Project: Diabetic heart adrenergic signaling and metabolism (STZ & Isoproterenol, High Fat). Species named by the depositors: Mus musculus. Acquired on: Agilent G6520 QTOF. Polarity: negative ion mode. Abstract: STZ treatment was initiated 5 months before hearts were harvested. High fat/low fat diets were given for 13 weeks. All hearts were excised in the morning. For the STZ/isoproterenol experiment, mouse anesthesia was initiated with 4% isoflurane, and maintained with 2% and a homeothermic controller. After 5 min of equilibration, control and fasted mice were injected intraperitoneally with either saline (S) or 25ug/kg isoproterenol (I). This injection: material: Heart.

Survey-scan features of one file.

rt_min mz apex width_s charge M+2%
18.33 136.938 3.4e3 218 - -
18.36 172.959 1.6e4 260 - -
18.36 286.914 1.6e4 234 - -
18.38 174.957 2.0e3 18 - -
18.43 292.893 5.3e3 154 - -
18.43 488.287 1.9e3 54 - -
18.45 364.891 3.2e3 134 - -
18.46 247.046 2.4e3 21 - -
18.48 194.912 3.0e3 17 - -
18.50 194.910 3.6e3 22 - -
18.51 287.913 2.9e3 138 - -
18.51 336.901 2.3e3 110 1 -
18.54 214.916 2.9e3 186 - -
18.56 310.904 3.6e3 149 - -
18.61 572.082 2.3e3 8 1 -
18.63 258.923 4.1e3 255 - -
18.64 275.226 1.9e3 4 - -
18.66 463.275 2.1e3 72 - -
18.69 117.027 5.3e4 6 1 -
18.69 73.036 4.5e3 9 - -
18.69 680.114 1.8e3 11 - -
18.71 187.106 2.6e3 4 - -
18.71 586.099 2.2e3 12 1 -
18.73 236.000 4.0e3 8 - -
18.73 542.077 2.1e3 11 1 -
18.74 236.997 1.6e4 12 - -
18.76 172.967 1.0e4 10 - -
18.76 207.079 3.0e3 9 - -
18.76 198.963 2.6e3 14 1 -
18.76 408.284 1.9e3 143 - -
18.78 115.012 7.0e4 14 1 -
18.78 71.021 1.6e4 14 1 -
18.78 279.044 4.0e3 8 - -
18.78 289.031 2.1e3 10 - -
18.79 133.022 2.2e5 14 1 1
18.79 275.031 2.9e4 8 1 3
18.79 274.035 6.9e3 8 - -
18.79 309.002 3.2e3 8 1 -
18.79 237.999 2.2e3 12 - -
18.79 159.019 1.9e3 9 - -
18.81 137.036 1.4e4 14 - -
18.81 313.977 2.9e3 18 - -
18.81 449.301 1.9e3 7 - -
18.83 712.142 4.2e3 14 1 -
18.84 314.974 9.4e3 17 1 -
18.84 696.147 8.1e3 12 1 -
18.84 407.288 7.1e3 16 - -
18.91 136.941 2.5e3 7 - -
18.93 232.930 1.3e4 6 - -
18.93 208.939 4.1e3 7 - -
18.93 258.926 3.6e3 5 - -
18.94 698.125 3.5e4 9 1 8
18.94 678.099 5.4e3 11 1 -
18.94 720.106 4.8e3 9 1 -
18.94 714.120 3.8e3 10 1 -
18.94 288.913 2.8e3 10 - -
18.94 233.928 2.6e3 8 - -
18.98 286.970 4.5e3 7 - -
18.98 207.068 3.5e3 5 - -
18.98 481.013 3.2e3 5 - -
18.98 392.952 2.5e3 25 - -
18.98 288.967 2.1e3 8 - -
18.98 348.946 1.8e3 8 - -
18.99 229.013 1.3e5 8 1 2
18.99 459.032 3.2e4 7 1 -
18.99 96.971 2.9e4 18 - -
18.99 138.981 1.6e4 10 1 -
18.99 306.990 1.1e4 7 1 -
18.99 462.946 5.5e3 7 1 -
18.99 444.938 3.1e3 7 - -
18.99 682.128 2.6e3 10 1 -
19.01 270.969 1.1e4 7 1 -
19.01 423.009 5.4e3 6 - -
19.01 385.971 2.7e3 9 - -
19.03 401.027 5.0e4 7 1 -
19.03 192.990 7.8e3 10 - -
19.03 78.960 5.2e3 11 - -
19.03 424.973 4.0e3 6 - -
19.03 429.022 3.1e3 6 1 -
19.04 171.007 1.7e5 9 1 2
19.04 365.005 4.5e3 7 1 -
19.04 371.015 3.9e3 8 - -
19.06 343.021 4.0e4 8 1 -
19.06 212.964 9.0e3 10 1 13
19.06 290.943 1.9e3 11 - -
19.08 326.962 2.4e4 11 1 14
19.08 248.984 9.6e3 10 1 -
19.08 978.145 4.4e3 8 1 -
19.08 404.942 4.2e3 12 - -
19.08 230.968 2.0e3 7 - -
19.09 489.043 7.5e3 11 1 -
19.09 453.018 4.2e3 6 - -
19.09 386.940 4.2e3 9 - -
19.09 792.136 3.2e3 16 - -
19.09 290.940 3.0e3 7 - -
19.09 437.064 1.8e3 6 - -
19.11 431.037 2.0e4 7 1 -
19.11 207.016 1.1e4 14 1 -
19.11 310.992 4.9e3 15 1 -
19.11 822.104 3.0e3 15 1 19
19.13 388.966 9.2e3 12 1 12
19.13 461.047 6.4e3 5 - -
19.13 103.005 3.9e3 18 - -
19.13 134.896 1.9e3 26 - -
19.13 828.104 1.8e3 18 1 -
19.14 784.151 3.6e5 13 1 8
19.14 259.024 1.4e5 14 1 3
19.14 806.127 2.9e4 15 1 10
19.14 391.573 1.6e4 13 2 -
19.14 1066.159 3.8e3 10 1 18
19.14 528.055 3.8e3 12 - -
19.14 255.090 3.8e3 14 1 -
19.14 422.965 2.9e3 8 1 -
19.14 541.035 2.9e3 11 - -
19.16 519.053 1.5e4 10 1 9
19.16 265.043 8.0e3 12 - -
19.16 300.979 2.7e3 8 - -
19.16 168.992 2.4e3 16 - -
19.16 190.974 2.2e3 13 - -
19.18 549.064 1.8e4 10 1 5
19.18 337.001 5.9e3 12 1 -
19.18 316.982 4.4e3 15 1 37
19.18 492.956 3.1e3 7 - -
19.19 414.979 7.7e3 11 1 13
19.19 579.074 7.7e3 10 1 8
19.19 367.012 5.5e3 9 1 14
19.19 571.045 4.1e3 10 1 -
19.19 1096.169 2.8e3 9 1 21
19.21 289.035 1.5e5 12 1 2
19.21 444.987 4.8e3 11 - -
19.21 346.993 3.9e3 13 - -
19.21 522.966 2.0e3 9 - -
19.21 601.055 1.9e3 10 - -
19.21 348.989 1.8e3 10 - -
19.22 199.002 6.4e3 15 1 -
19.22 160.964 2.3e3 12 - -
19.24 145.015 3.3e3 9 - -
19.26 664.118 3.9e4 11 1 7
19.26 154.951 7.5e3 23 - -
19.29 686.101 4.1e3 10 - -
19.31 387.000 3.8e3 11 - -
19.31 356.991 2.4e3 12 - -
19.34 309.102 3.8e3 13 1 -
19.37 194.908 5.8e3 32 - -
19.41 118.943 5.5e3 13 - -
19.41 272.885 3.7e3 28 - -
19.41 252.917 2.1e3 11 - -
19.42 449.292 2.0e3 171 - -
19.49 455.099 6.2e3 13 1 -
19.49 489.281 2.3e3 174 - -
19.52 407.282 6.3e3 157 - -
19.52 447.276 1.9e3 47 - -
19.54 270.939 3.9e3 12 - -
19.56 288.947 1.7e4 5 1 -
19.56 198.956 6.4e3 11 - -
19.56 366.926 6.0e3 9 1 18
19.56 348.916 2.0e3 10 - -
19.57 287.948 4.9e3 9 - -
19.59 247.043 2.3e3 17 - -
19.61 461.273 4.2e3 170 - -
19.61 196.905 2.2e3 46 - -
19.62 364.891 3.6e3 21 - -
19.66 275.221 2.0e3 144 - -
19.69 289.038 2.1e3 20 - -
19.72 194.911 4.2e3 17 - -
19.79 346.058 3.6e5 12 1 2
19.79 361.076 1.9e4 12 - -
19.79 693.119 1.8e4 9 1 6
19.79 368.039 1.6e4 13 1 -
19.79 502.012 9.5e3 9 1 15
19.79 424.034 9.2e3 11 1 -
19.79 715.101 5.4e3 10 1 -
19.79 134.048 4.8e3 12 - -
19.79 579.988 4.1e3 7 1 18
19.79 360.075 2.2e3 12 - -
19.81 404.016 8.7e3 14 1 69
19.81 211.001 3.2e3 14 - -
19.81 450.032 3.1e3 13 1 -
19.81 263.007 2.6e3 19 1 -
19.81 384.010 2.5e3 12 - -
19.81 561.978 2.5e3 9 1 28
19.81 708.138 1.9e3 10 - -
20.05 210.933 5.5e3 119 - -
20.05 558.065 1.9e3 137 - -
20.09 121.030 3.2e3 8 - -
20.09 165.021 2.4e3 8 - -
20.17 174.952 4.0e3 16 - -
20.19 312.906 2.2e3 22 - -
20.24 234.923 6.8e3 117 - -
20.30 312.906 2.4e3 9 - -
20.39 287.914 2.9e3 53 - -
20.44 232.926 4.2e4 118 - -
20.47 366.890 2.2e3 48 - -
20.50 463.272 2.0e3 46 1 -
20.52 233.925 7.5e3 102 - -
20.53 286.913 1.6e4 118 - -
20.55 310.903 4.2e3 100 - -
20.60 208.935 1.1e4 150 - -
20.60 288.911 8.4e3 107 - -
20.75 150.043 1.9e3 13 - -
20.77 384.034 2.2e4 15 - -
20.77 400.005 2.8e3 16 - -
20.77 466.027 2.5e3 15 1 -
20.78 362.052 2.3e5 15 1 -
20.78 725.108 9.9e3 11 1 7
20.78 420.010 6.0e3 15 1 57
20.78 747.090 4.0e3 11 1 9
20.78 441.997 2.1e3 16 - -
20.82 440.029 5.8e3 14 1 -
20.82 385.036 3.3e3 14 1 -
20.83 364.056 5.5e3 15 1 -
20.92 134.895 6.1e3 11 1 35
20.93 194.907 2.1e4 11 - -
20.93 272.884 1.1e4 12 1 24
20.93 176.897 4.6e3 9 - -
20.93 116.931 4.5e3 11 - -
20.93 195.907 3.6e3 11 - -
20.93 196.905 3.4e3 91 1 -
20.93 350.861 3.1e3 9 1 45
21.21 366.889 2.4e3 44 - -
21.21 174.957 2.4e3 94 - -
21.23 292.893 6.8e3 116 - -
21.38 312.907 2.6e3 85 - -
21.40 364.890 4.2e3 98 - -
21.40 214.915 3.8e3 51 - -
21.41 133.014 2.7e3 7 - -
21.58 573.024 4.2e3 13 - -
21.60 275.019 1.9e5 15 1 3
21.60 297.000 2.5e4 16 - -
21.60 551.043 1.1e4 12 1 -
21.60 316.975 6.0e3 13 1 -
21.60 263.006 4.3e3 14 1 13
21.60 177.041 2.9e3 16 - -
21.60 257.007 2.6e3 18 - -
21.60 378.989 2.2e3 9 1 -
21.61 312.970 4.2e3 17 - -
21.61 318.981 2.5e3 15 - -
21.61 360.980 1.8e3 16 - -
21.66 298.004 1.9e3 18 - -
21.76 245.008 4.2e3 7 - -
21.76 303.014 3.3e3 8 - -
21.81 214.997 1.9e3 16 - -
21.86 301.014 3.2e3 24 - -
21.86 116.960 2.1e3 10 - -
21.88 197.040 1.6e4 23 - -
21.88 129.020 9.9e3 19 1 -
21.88 87.010 3.4e3 17 - -
21.88 213.002 2.4e3 12 - -
21.89 191.021 2.9e5 22 1 2
21.89 294.995 4.4e4 25 1 -
21.89 293.998 1.0e4 26 - -
21.89 147.030 4.3e3 21 - -
21.89 116.026 3.5e3 23 - -
21.89 410.083 2.2e3 26 - -
21.91 111.010 5.5e4 23 1 1
21.91 85.031 3.5e3 18 - -
21.93 373.973 1.2e4 27 - -
21.93 173.007 8.2e3 14 - -
21.94 411.079 7.9e3 25 - -
21.94 374.972 6.7e3 27 - -
21.94 154.997 2.7e3 18 - -
21.96 371.975 1.4e4 27 - -
21.96 425.094 4.0e3 23 1 -
21.98 372.972 5.8e4 28 - -
21.98 378.992 3.5e3 29 - -
22.03 745.075 2.6e3 16 - -
22.03 408.012 2.0e3 14 - -
22.03 820.043 1.9e3 16 - -
22.04 780.021 4.6e3 15 1 15
22.06 742.069 2.0e5 15 1 7
22.06 620.021 1.3e5 15 1 5
22.06 764.050 3.8e4 16 1 8
22.06 309.508 8.3e3 16 2 -
22.06 642.002 7.7e3 15 1 8
22.06 663.984 4.3e3 16 1 -
22.06 753.059 4.0e3 12 2 -
22.06 802.034 3.1e3 17 1 -
22.06 841.995 2.1e3 14 - -
22.08 822.011 2.0e3 17 1 48
22.18 450.950 8.8e3 28 1 -
22.18 449.953 2.2e3 29 - -
22.18 528.926 1.8e3 30 - -
22.19 366.936 3.4e3 6 - -
22.19 226.943 2.6e3 7 - -
22.21 184.987 1.7e4 8 1 -
22.21 206.968 4.9e3 8 - -
22.31 196.978 2.4e3 10 - -
22.34 194.912 4.3e3 17 - -
22.44 286.913 1.3e4 32 - -
22.44 208.936 8.9e3 31 - -
22.44 210.933 4.1e3 33 - -
22.44 364.891 3.1e3 30 - -
22.46 288.911 6.2e3 32 - -
22.46 214.915 2.8e3 33 - -
22.56 232.926 3.5e4 31 - -
22.57 310.904 3.7e3 29 - -
22.59 287.913 2.6e3 32 - -
22.61 233.926 5.8e3 31 - -
22.62 234.923 5.4e3 27 - -
22.62 174.957 2.8e3 32 - -
22.74 234.918 7.2e3 18 - -
22.76 174.953 3.6e3 17 - -
22.76 188.957 2.6e3 16 - -
22.77 322.931 1.9e4 16 1 17
22.77 400.908 8.0e3 17 1 -
22.77 382.898 2.4e3 17 1 -
22.79 166.976 3.3e4 14 1 -
22.79 244.953 1.3e4 14 1 21
22.79 226.943 1.0e4 14 - -
22.81 78.961 1.6e4 14 - -
22.81 156.939 7.9e3 16 - -
22.81 334.958 7.0e3 11 - -
22.82 148.966 1.0e4 14 - -
22.84 168.982 2.5e3 14 - -
22.84 402.910 2.0e3 16 - -
22.89 478.886 3.5e3 18 - -
23.01 194.913 3.5e3 11 - -
23.12 310.903 3.5e3 123 - -
23.12 364.891 3.1e3 34 - -
23.14 194.936 2.5e3 18 - -
23.20 233.925 5.5e3 45 - -
23.22 366.888 1.9e3 20 - -
23.25 292.893 6.3e3 252 - -
23.29 196.905 2.3e3 125 - -
23.37 116.961 2.1e3 61 - -
23.45 272.884 4.3e3 206 - -
23.45 274.882 2.2e3 183 - -
23.54 194.911 5.1e3 23 - -
23.54 534.811 2.6e3 31 - -
23.55 483.981 2.5e3 14 1 -
23.57 853.051 4.7e3 9 1 9
23.57 463.978 3.8e3 13 1 -
23.57 408.013 3.7e3 13 - -
23.57 563.966 2.0e3 10 1 -
23.57 659.955 1.9e3 10 1 -
23.59 426.024 3.4e5 13 1 3
23.59 448.005 2.8e4 14 1 4
23.59 346.057 4.0e3 12 - -
23.59 474.844 3.9e3 31 1 -
23.59 525.981 3.3e3 14 1 -
23.59 158.927 3.2e3 13 - -
23.59 505.978 2.1e3 14 1 -
23.59 352.860 2.0e3 37 1 45
23.60 504.000 1.4e4 11 1 -
23.60 581.977 9.5e3 10 1 15
23.60 469.986 2.7e3 15 - -
23.60 529.994 2.4e3 14 1 -
23.62 485.984 3.0e3 12 - -
23.64 263.006 7.1e3 32 - -
23.64 456.833 2.1e3 31 - -
23.77 398.956 3.8e3 16 1 -
23.78 360.972 1.5e4 15 1 -
23.80 338.990 8.6e4 15 1 4
23.82 345.010 5.4e3 15 - -
23.95 287.914 1.9e3 34 - -
23.97 194.920 2.8e3 7 - -
24.02 338.898 1.9e3 111 - -
24.03 337.900 2.4e3 146 - -
24.30 312.908 3.5e3 167 - -
24.32 173.959 3.4e3 316 - -
24.38 287.913 2.1e3 35 - -
24.55 156.947 2.1e3 246 - -
24.63 116.962 2.4e3 156 - -
24.65 424.562 2.0e3 17 2 -
24.70 850.128 3.6e3 17 1 -
24.80 387.553 4.9e3 20 2 -
24.80 798.091 2.2e3 20 - -
24.83 479.971 2.9e3 18 - -
24.85 442.019 2.0e5 16 1 3
24.85 464.000 2.3e4 17 1 -
24.85 362.052 2.8e3 16 - -
24.85 158.926 2.3e3 24 - -
24.85 885.040 2.1e3 13 - -
24.85 545.990 2.0e3 16 - -
24.86 519.995 8.1e3 17 - -
24.86 396.866 7.2e3 173 1 26
24.86 541.978 2.5e3 14 1 -
24.86 424.009 2.5e3 17 - -
24.88 597.972 3.8e3 15 - -
24.88 485.983 3.5e3 17 - -
24.88 501.977 2.1e3 16 - -
24.91 776.110 5.7e3 20 1 -
24.91 194.914 4.2e3 19 - -
24.93 744.084 6.4e3 31 1 11
25.00 511.518 4.2e3 16 1 -
25.04 472.529 7.8e3 15 2 -
25.04 134.048 6.7e3 15 1 -
25.04 399.102 2.4e3 13 - -
25.04 461.055 2.2e3 13 - -
25.04 512.017 2.0e3 15 2 -
25.04 928.052 2.0e3 12 1 44
25.06 808.119 4.3e5 13 1 11
25.06 403.557 1.7e5 14 2 -
25.06 830.100 4.6e4 15 1 -
25.06 414.548 1.4e4 15 2 -
25.06 832.080 1.2e4 14 1 14
25.06 433.540 1.1e4 14 2 -
25.06 846.071 5.3e3 16 1 31
25.06 728.152 4.0e3 14 1 13
25.06 910.041 4.0e3 12 1 28
